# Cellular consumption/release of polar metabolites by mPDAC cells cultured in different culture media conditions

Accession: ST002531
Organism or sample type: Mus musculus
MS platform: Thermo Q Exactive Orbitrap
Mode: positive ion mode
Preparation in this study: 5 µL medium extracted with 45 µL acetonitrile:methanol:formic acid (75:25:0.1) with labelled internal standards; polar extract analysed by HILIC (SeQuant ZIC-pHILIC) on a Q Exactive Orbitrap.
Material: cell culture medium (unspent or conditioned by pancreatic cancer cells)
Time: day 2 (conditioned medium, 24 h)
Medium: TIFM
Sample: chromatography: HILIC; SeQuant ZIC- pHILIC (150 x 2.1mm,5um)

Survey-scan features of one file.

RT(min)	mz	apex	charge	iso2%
4.36	315.159	9.4e4	-	-
4.36	353.267	7.8e4	-	-
4.36	212.106	7.3e4	-	-
4.36	160.043	7.2e4	-	-
4.36	200.092	6.1e4	-	-
4.36	154.062	5.7e4	-	-
4.36	135.017	4.9e4	-	-
4.36	335.159	4.5e4	-	-
4.36	518.902	4.2e4	-	-
4.36	638.020	4.2e4	-	-
4.36	125.091	4.1e4	-	-
4.38	188.201	5.7e5	-	-
4.38	219.080	2.0e5	-	-
4.38	189.124	8.9e4	-	-
4.38	405.200	7.8e4	-	-
4.38	279.160	6.8e4	-	-
4.38	247.124	5.9e4	-	-
4.38	276.109	4.9e4	-	-
4.40	314.124	1.6e5	-	-
4.40	245.114	5.5e4	-	-
4.40	198.026	4.9e4	-	-
4.40	167.101	4.3e4	-	-
4.42	231.084	1.3e5	-	-
4.42	77.070	8.7e4	-	-
4.42	210.106	8.4e4	-	-
4.42	236.114	7.5e4	-	-
4.44	219.135	2.0e5	-	-
4.44	207.025	1.7e5	-	-
4.44	156.088	1.7e5	-	-
4.44	227.133	1.0e5	-	-
4.44	319.052	7.4e4	-	-
4.44	232.130	5.0e4	-	-
4.44	283.080	4.4e4	-	-
4.44	228.233	4.3e4	-	-
4.46	237.137	9.9e4	-	-
4.46	494.212	8.6e4	-	-
4.46	104.075	6.1e4	-	-
4.46	212.087	5.5e4	-	-
4.46	181.140	4.6e4	-	-
4.48	283.110	1.2e5	-	-
4.48	205.074	7.5e4	-	-
4.48	386.101	6.0e4	-	-
4.48	402.127	5.7e4	-	-
4.48	283.102	4.8e4	-	-
4.48	169.061	4.6e4	-	-
4.50	181.109	7.0e5	-	-
4.50	282.127	6.2e5	-	-
4.50	206.082	2.4e5	1	-
4.50	387.097	2.4e5	-	-
4.50	130.065	1.1e5	-	-
4.50	281.202	1.0e5	-	-
4.50	141.066	8.4e4	-	-
4.50	70.780	7.5e4	-	-
4.50	281.123	7.5e4	-	-
4.50	189.205	6.8e4	-	-
4.50	145.061	4.3e4	-	-
4.52	278.138	5.5e5	-	-
4.52	268.105	2.0e5	-	-
4.52	203.103	1.6e5	-	-
4.52	177.124	8.6e4	-	-
4.52	163.098	7.7e4	-	-
4.52	198.135	4.7e4	-	-
4.52	227.201	4.1e4	-	-
4.54	156.077	1.3e5	-	-
4.54	328.131	1.2e5	-	-
4.54	281.117	6.3e4	-	-
4.54	108.069	5.3e4	-	-
4.54	102.092	4.8e4	-	-
4.54	151.087	4.4e4	-	-
4.54	309.120	4.1e4	-	-
4.56	208.118	1.9e5	-	-
4.56	283.137	1.3e5	-	-
4.56	378.072	7.5e4	-	-
4.56	283.144	6.9e4	-	-
4.56	145.067	5.2e4	-	-
4.56	465.075	4.2e4	-	-
4.56	192.087	4.1e4	-	-
4.58	323.175	9.4e4	-	-
4.58	243.135	4.5e4	-	-
4.60	180.102	2.0e5	-	-
4.60	238.200	5.2e4	-	-
4.60	167.093	4.3e4	-	-
4.62	174.113	1.4e5	-	-
4.62	156.102	6.0e4	-	-
4.62	268.151	5.4e4	-	-
4.64	264.145	3.4e5	1	-
4.66	246.134	9.5e4	-	-
4.66	104.075	4.8e4	-	-
4.66	257.114	4.8e4	-	-
4.66	423.983	4.1e4	-	-
4.68	178.108	1.9e5	-	-
4.68	282.166	1.3e5	-	-
4.70	237.124	7.0e4	-	-
4.70	229.098	5.2e4	-	-
4.72	258.109	1.9e5	-	-
4.72	97.076	4.5e4	-	-
4.74	166.090	3.1e5	-	-
4.74	250.140	1.1e5	-	-
4.74	177.116	5.5e4	-	-
4.74	133.064	4.3e4	-	-
